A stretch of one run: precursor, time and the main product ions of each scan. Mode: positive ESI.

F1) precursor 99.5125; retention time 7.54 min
strong (>30%): 88.0042 97.0096
medium (5-30%): 78.9981 79.9963 83.9967 89.0038 98.0064

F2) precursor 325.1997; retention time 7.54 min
strong (>30%): 279.9114 325.1973
medium (5-30%): 95.0620 98.9810 99.9652 116.9706 125.0259 126.9676 131.0882 139.0773 210.8831 220.8698 238.8804 240.8691 245.8856 256.8922 261.8987 269.1294 269.8578 281.9019 302.9238 323.1462

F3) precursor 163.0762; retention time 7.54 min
strong (>30%): 105.0331 116.9728 163.0776
medium (5-30%): 77.0371 95.0574 122.0708 145.9402

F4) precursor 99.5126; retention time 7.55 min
strong (>30%): 88.0037 97.0092
medium (5-30%): 79.0010 79.9976 83.9980 89.8774 98.0081

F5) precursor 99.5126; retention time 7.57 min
strong (>30%): 88.0037 97.0093
medium (5-30%): 78.9437 78.9994 84.9423 89.0018

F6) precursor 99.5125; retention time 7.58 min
strong (>30%): 79.0004 88.0040 89.0006 97.0089
medium (5-30%): 79.9942 83.9969 84.9920 93.0013 98.0080

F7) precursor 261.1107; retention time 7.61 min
strong (>30%): 261.1115
medium (5-30%): 119.9966 230.8992 243.8905 251.9013
weak (<5%): 98.9612 119.9581 128.0705 139.9997 172.9975 176.0560 201.1161 204.0077 223.1753 235.8962 237.8840 238.8610 239.0084 253.9104 254.8913 255.8601 259.0851

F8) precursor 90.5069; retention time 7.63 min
strong (>30%): 88.0042
medium (5-30%): 88.5067 89.0062

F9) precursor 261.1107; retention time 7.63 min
strong (>30%): 261.1124
medium (5-30%): 84.9381 90.9581 116.9690 117.9563 123.1108 139.9868 146.0973 148.1115 155.1161 161.0962 196.8648 208.0672 215.8905 222.8784 223.8811 231.9103 236.8838 237.8628 238.8840 252.9174 255.9123

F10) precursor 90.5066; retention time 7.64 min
strong (>30%): 88.0033
medium (5-30%): 78.9975 79.0175 85.9328 88.0244

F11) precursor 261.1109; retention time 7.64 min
strong (>30%): 261.1110
medium (5-30%): 95.0899 113.0682 115.9689 123.0811 131.0350 139.0742 185.8659 195.0103 209.1515 210.8801 212.8811 215.8920 219.1955 226.8991 233.9559 235.8887 251.9174 255.1492 256.8861 257.1296

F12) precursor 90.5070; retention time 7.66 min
strong (>30%): 88.0039
medium (5-30%): 79.0004

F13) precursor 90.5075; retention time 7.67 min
strong (>30%): 78.9980 88.0036
medium (5-30%): 76.9354 88.0245
weak (<5%): 88.9973

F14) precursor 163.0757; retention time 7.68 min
strong (>30%): 105.0344 132.9651 163.0795
medium (5-30%): 76.9549 77.0385 107.0845 114.9560 116.9734 135.9721 137.9715 144.0792 150.9767 153.9779 158.9851

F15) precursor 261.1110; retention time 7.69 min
strong (>30%): 240.8794 261.1091
medium (5-30%): 103.0499 116.9745 139.0724 142.0704 198.8705 204.8846 208.8908 210.8977 219.1781 221.9366 228.8946 228.9370 230.8689 233.9024 235.8912 236.9030 237.8773 238.8766 245.8875 258.8723

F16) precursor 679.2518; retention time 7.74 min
strong (>30%): 337.1081 365.1405
medium (5-30%): 108.0854 115.0778 127.0728 157.9895 171.1033 194.1140 313.2043 329.1531 335.1454 338.1172 355.7861 363.2174 366.1450 368.1556 437.2039 468.2888 482.6885 659.6852 675.3518 677.4164

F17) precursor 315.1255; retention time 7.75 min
strong (>30%): 149.0599
medium (5-30%): 95.0495 105.0341 107.0885 150.0648 175.1135
weak (<5%): 75.0259 87.0249 117.9582 123.0795 140.9990 141.1111 141.9503 174.9886 195.1100 207.1014 211.1382 225.0416 239.1803 255.1236 268.0710 299.8975

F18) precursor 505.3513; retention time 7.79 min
strong (>30%): 505.3509
medium (5-30%): 82.0721 83.0848 121.0655 121.1015 131.0890 155.0955 162.9515 177.0647 178.8806 233.1388 235.1016 251.1219 267.2657 279.1146 310.0547 333.0657 431.3547 485.3968 487.3149 487.4381 502.3888

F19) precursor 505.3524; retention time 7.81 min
strong (>30%): 505.3525
medium (5-30%): 83.0886 87.0571 96.0455 123.0818 137.0585 146.0001 162.9069 177.1151 196.1268 207.1394 223.0702 279.2383 315.1918 335.2693 361.1721 394.2232 397.1033 420.7466 432.7307 492.2459 503.2426

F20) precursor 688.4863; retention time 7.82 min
strong (>30%): 81.0318 117.0914 157.1054 175.1337 186.1237 233.1776 331.2582 389.2585 505.3376 506.3336 563.3769 621.4136 686.9554
medium (5-30%): 101.0613 166.1344 269.1321 390.2530 445.2742 447.2896 491.7767 685.3979 686.6381

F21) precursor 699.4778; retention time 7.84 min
strong (>30%): 699.4739
medium (5-30%): 99.0791 697.4188
weak (<5%): 101.0926 117.0899 172.0948 186.1257 216.1459 236.0290 239.2062 329.0310 336.1301 339.9208 363.2316 381.3336 395.0200 397.1726 603.0640 614.5828 629.2261 653.4340 696.4653

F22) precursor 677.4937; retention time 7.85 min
strong (>30%): 87.0427 108.0857 115.0755 117.0940 137.1062 175.1342 337.1050 365.1407 425.3121
medium (5-30%): 99.0759 101.0955 146.1168 157.1195 159.1384 162.8400 173.1143 289.2027 367.2647 405.2936 538.5132 613.3461 674.4520

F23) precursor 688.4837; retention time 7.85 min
strong (>30%): 81.0310 81.0683 99.0828 117.0907 121.0639 177.1138 186.1247 209.0806 211.0904 255.1615 371.2443 389.2536 447.2969 505.3293 563.3648 621.4123
medium (5-30%): 152.9473 175.1349 227.0631 233.1782 448.2937 506.3442

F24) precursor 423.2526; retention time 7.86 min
strong (>30%): 152.9967 174.9907 189.0081 359.2099 377.2157 395.2267
medium (5-30%): 116.9696 116.9849 130.9970 135.1201 143.0015 148.9663 173.0091 186.0063 187.0293 195.0679 195.1024 199.0293 361.2126 362.8284 397.2201 414.2488

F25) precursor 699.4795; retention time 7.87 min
strong (>30%): 699.4781
medium (5-30%): 186.1286 341.1780 389.2530 680.6566 697.4200
weak (<5%): 109.1039 111.0867 152.0879 177.0912 177.1238 189.0923 191.0700 227.0902 311.0084 385.1819 487.3263 504.4799 643.5588 648.2062 697.3221 697.6910

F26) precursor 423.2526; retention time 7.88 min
strong (>30%): 109.0999 143.0701 359.2009 377.2177 395.2329
medium (5-30%): 107.0842 116.9713 121.0266 123.1217 161.1353 162.9785 169.0426 174.9931 183.0581 189.9631 321.0974 341.1832 341.2863 358.8240 361.2033 379.2300 421.2013

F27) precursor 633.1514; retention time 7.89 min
strong (>30%): 633.1484
medium (5-30%): 223.0672 301.0588 357.0685 371.1024 373.1014 414.2998 631.4341
weak (<5%): 157.8643 207.0318 268.9716 277.2212 282.0576 297.0809 319.1551 337.0962 372.0893 415.3005 425.3429 447.1230 465.2267 631.3666

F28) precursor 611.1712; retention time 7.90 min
strong (>30%): 223.0667 285.0098 355.0715 371.0978 429.0924 609.3624
medium (5-30%): 167.0537 207.0309 225.0481 227.0289 250.9689 265.0175 267.0019 268.9879 281.0513 283.0348 297.0868 299.0602 356.0702 372.1069 373.0903 430.0894

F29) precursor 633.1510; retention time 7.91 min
strong (>30%): 633.1514
medium (5-30%): 123.0405 264.2704 299.0511 356.0699 357.0629 373.0974
weak (<5%): 91.0583 223.0651 228.0375 269.0010 274.1048 283.0510 297.0794 355.0746 371.0936 372.1117 414.2939 415.3051 447.1262 542.3710 631.4603

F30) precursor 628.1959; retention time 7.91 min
strong (>30%): 207.0307 223.0643 225.0455 226.0434 227.0254 266.9999 283.0288 285.0102 297.0882 299.0654 300.0661 355.0770 356.0762 357.0653 359.0326 371.1055 372.0997 445.1113
medium (5-30%): 287.0017 373.0836 375.0875 430.0909

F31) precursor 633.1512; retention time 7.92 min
strong (>30%): 633.1509
medium (5-30%): 109.0994 121.1024 139.1040 149.0479 167.0619 181.0803 207.0362 223.0649 224.0693 225.0500 227.0431 268.9882 295.1734 355.0710 361.0180 373.1053 414.3226 511.4048 630.4641 631.4032 631.4527

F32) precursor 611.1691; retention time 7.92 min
strong (>30%): 223.0655 225.0450 267.0040 285.0117 299.0645 355.0693 356.0715 371.1032 609.3594
medium (5-30%): 167.0629 171.1007 191.0030 207.0354 209.0065 224.0614 227.0205 265.0240 268.9896 295.0717 300.0593 303.0211 359.0251

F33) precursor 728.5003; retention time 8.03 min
strong (>30%): 728.4954
weak (<5%): 80.9486 108.0848 117.0887 137.1071 157.0953 175.1356 177.1298 210.0900 211.0319 211.0785 291.2141 337.0966 447.2986 478.0293 563.3635 621.4066 679.4709 724.9749 725.4052 725.4674 725.9899

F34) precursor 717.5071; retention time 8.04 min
strong (>30%): 81.0324 99.0802 117.0910 157.1055 175.1329 186.1241 233.1791 389.2511 447.2940 505.3335 621.4174
medium (5-30%): 81.0713 87.0447 101.0961 176.1357 177.1140 204.1540 331.2082 371.2494 503.3235 563.3785 679.4901

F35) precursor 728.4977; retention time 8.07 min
strong (>30%): 728.4972
medium (5-30%): 101.0974 175.1343 215.1455
weak (<5%): 99.0427 100.0846 109.0972 117.0899 139.0705 157.1041 166.1313 193.0011 227.0728 243.1687 244.1647 273.1857 367.1966 389.2539 429.2802 553.3796 679.4695 725.3834

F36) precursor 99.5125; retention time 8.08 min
strong (>30%): 97.0100
medium (5-30%): 78.9979 79.9958 83.9784 83.9985 88.0052 89.0031 98.0077
weak (<5%): 86.9411

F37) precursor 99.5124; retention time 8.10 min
strong (>30%): 88.0049 89.0026 97.0092
medium (5-30%): 78.9973 79.9988 97.9529 98.0080
weak (<5%): 76.9340

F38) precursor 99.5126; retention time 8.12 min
strong (>30%): 88.0047 97.0095
medium (5-30%): 78.9999 88.0945 89.0019 98.0069

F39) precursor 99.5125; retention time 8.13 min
strong (>30%): 88.0039 97.0090
medium (5-30%): 79.9977 83.9963 89.0013 98.0070
weak (<5%): 87.8749 88.0601

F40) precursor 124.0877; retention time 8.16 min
strong (>30%): 124.0892
medium (5-30%): 115.9627 116.9736
weak (<5%): 83.9377

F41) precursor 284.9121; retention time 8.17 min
strong (>30%): 116.9731 220.8714 243.8875 251.9112 252.9155 261.8965 279.9074
medium (5-30%): 115.9664 126.9708 139.0744 202.8747 215.8868 221.8706 233.9026 235.8978 238.8795 262.8922 263.8885 280.9088 281.9019 283.1099 283.2810

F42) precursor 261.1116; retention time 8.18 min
strong (>30%): 261.1148
medium (5-30%): 79.0590 113.0586 117.9620 126.9684 179.0415 181.0867 202.8745 209.8867 210.8792 215.8871 218.8772 220.8726 228.8952 233.9053 236.8987 238.8804 239.9007 243.8875

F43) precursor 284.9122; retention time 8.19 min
strong (>30%): 233.9006 243.8819 261.9005 263.8945 279.9037
medium (5-30%): 113.0597 116.8868 116.9678 117.9596 128.9561 129.0717 140.0810 154.1296 192.8741 202.8668 210.8865 215.8907 230.8708 238.8769 253.9064 256.8859 262.9020

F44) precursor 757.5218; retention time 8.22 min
strong (>30%): 757.5196
medium (5-30%): 186.1272
weak (<5%): 88.0457 157.0200 177.1222 184.0766 206.1420 243.1072 247.8361 267.0550 273.1861 331.2188 371.2366 423.1422 447.2948 450.2935 497.3156 498.9149 505.3299 530.4012 697.5789 754.5063

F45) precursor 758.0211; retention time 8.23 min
strong (>30%): 758.0222
medium (5-30%): 184.0777
weak (<5%): 79.0557 81.0309 155.0599 180.0785 186.1255 190.0162 206.1381 225.0376 292.2214 302.2171 331.2126 360.2348 377.7145 445.2770 447.2990 505.3349 563.3573 620.4566 678.4473 679.4698

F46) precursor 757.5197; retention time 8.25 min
strong (>30%): 757.5206
medium (5-30%): 186.1262
weak (<5%): 87.0435 99.0811 107.0487 117.0940 184.0780 189.0623 197.1133 273.1862 302.2107 313.1925 337.1110 345.9651 371.2462 389.2483 447.2827 505.3637 506.3407 545.3565 597.3583 621.4119

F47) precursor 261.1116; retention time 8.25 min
strong (>30%): 117.9587 251.9090 261.1080
medium (5-30%): 98.9626 116.9712 119.9598 174.8699 192.8857 204.8599 212.8819 223.0282 230.8671 231.8894 234.1967 238.8859

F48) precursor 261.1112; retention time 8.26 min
strong (>30%): 101.0592 112.9975 116.9748 135.9841 174.8733 183.1167 202.8645 203.8673 215.8943 220.8528 231.9105 233.8797 238.8847 240.8967 243.8510 243.8941 249.1731 250.9005 252.7504
medium (5-30%): 159.1035 192.9950

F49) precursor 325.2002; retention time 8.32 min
strong (>30%): 192.8718 220.8700 261.8996 262.9025 279.9072 325.2039
medium (5-30%): 100.9522 115.9635 121.0987 137.0962 152.0827 172.1421 211.1144 212.1234 216.8827 234.8961 243.1286 244.8964 251.9098 261.8743 280.9099 285.1895

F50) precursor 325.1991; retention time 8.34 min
strong (>30%): 279.9056 325.1985
medium (5-30%): 85.1056 121.0691 139.9873 191.1019 193.0768 210.8865 217.8792 228.8952 230.8846 243.8834 256.8901 260.1766 261.9013 262.8957 281.8860 282.2829 293.1931 293.6920 304.6995 315.2327

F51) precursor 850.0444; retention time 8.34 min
strong (>30%): 533.3865 807.9955
medium (5-30%): 160.9660 168.0776 175.0744 191.1029 193.0802 194.1200 228.9256 245.9402 255.0525 356.2988 397.3441 521.9666 534.3832 563.9648 662.7394 675.9730 809.0039 810.0053 844.5830 850.0479

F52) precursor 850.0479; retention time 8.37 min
strong (>30%): 807.9974
medium (5-30%): 95.0863 102.0499 134.9913 184.0052 228.9091 243.9330 245.9313 268.9337 311.3034 375.3165 421.9974 440.1835 533.3789 534.3766 583.9824 655.9695 675.9907 809.0070 810.0332 826.8821 847.5721

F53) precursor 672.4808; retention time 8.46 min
strong (>30%): 81.0308 87.0422 108.0850 117.0931 166.1295 175.1352 176.1366 361.0288
medium (5-30%): 99.0446 101.0958 115.0741 137.1062 157.1031 157.1199 195.1504 196.1434 206.1382 233.1788 447.3033 505.3359 506.3441 563.3872

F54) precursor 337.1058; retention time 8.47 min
strong (>30%): 337.1071
medium (5-30%): 321.3186
weak (<5%): 95.0878 97.0626 114.0952 123.0787 135.1161 154.0069 176.0676 192.1575 198.1845 205.1234 208.2264 212.2017 223.2106 259.0364 264.2674 277.1368 294.3149 310.9733 335.1808 335.2113

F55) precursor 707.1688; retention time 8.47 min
strong (>30%): 365.1401 707.1683
medium (5-30%): 117.0949 132.9929 151.0545 153.0547 262.1114 267.0005 282.0531 285.0110 287.0214 342.0120 356.0786 357.0670 366.1376 371.1012 373.1100 393.0867 399.2447 429.7650 430.0874 433.0879

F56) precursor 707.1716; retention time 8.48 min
strong (>30%): 365.1416 707.1667
medium (5-30%): 97.1014 115.0760 144.0930 190.9057 208.0348 232.0134 253.1440 260.1963 274.0853 283.0423 303.0625 316.9931 355.0736 364.7533 373.0943 384.7919 397.3802 403.2866 552.1052 703.5621

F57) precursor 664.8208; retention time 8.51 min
strong (>30%): 87.0444 99.0803 117.0905 175.1344
medium (5-30%): 101.0988 105.0741 108.0881 115.0737 118.0969 137.0593 137.1063 157.1274 166.1287 195.1566 233.1786 264.2703 285.2529 359.0327 373.2248 419.2191 623.3882 632.6412

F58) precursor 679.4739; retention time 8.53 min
strong (>30%): 101.0961 117.0904 186.1252 337.1061 365.1367 380.2482 467.8054
medium (5-30%): 99.0804 109.0965 215.1471 273.1894 342.2327 409.2581 438.2914 447.2821 468.3132 524.3657 525.8514 542.4014 574.3961 583.3857 679.4696

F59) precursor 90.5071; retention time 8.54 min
strong (>30%): 78.9968 88.0038 88.5025

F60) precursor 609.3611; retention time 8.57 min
strong (>30%): 609.3630
medium (5-30%): 84.0451 117.0931 119.0691 168.9866 170.0568 181.0865 185.0817 356.0668 423.3720 424.7315
weak (<5%): 109.0645 111.0144 157.1039 250.9740 285.2230 286.0356 293.1014 297.1729 387.7522 606.4656 607.4579

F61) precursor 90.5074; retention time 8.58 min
strong (>30%): 78.9980 83.9969 88.0028 88.5037

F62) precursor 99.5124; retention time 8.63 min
strong (>30%): 88.0045 97.0091
medium (5-30%): 76.9324 78.9987 87.9753 89.0007 90.0015 98.0057

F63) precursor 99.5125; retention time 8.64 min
strong (>30%): 88.0034 97.0097
medium (5-30%): 78.9969 89.0034 93.9993 98.0075
weak (<5%): 97.9588

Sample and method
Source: Homo sapiens
Instrument: maXis
Study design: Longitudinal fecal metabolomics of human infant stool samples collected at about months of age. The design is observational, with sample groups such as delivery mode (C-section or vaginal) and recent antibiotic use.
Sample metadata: extract: 90% EtOH; material: stool; treatment: antibiotic use within <1 week; clinical group: born by C-section
Title: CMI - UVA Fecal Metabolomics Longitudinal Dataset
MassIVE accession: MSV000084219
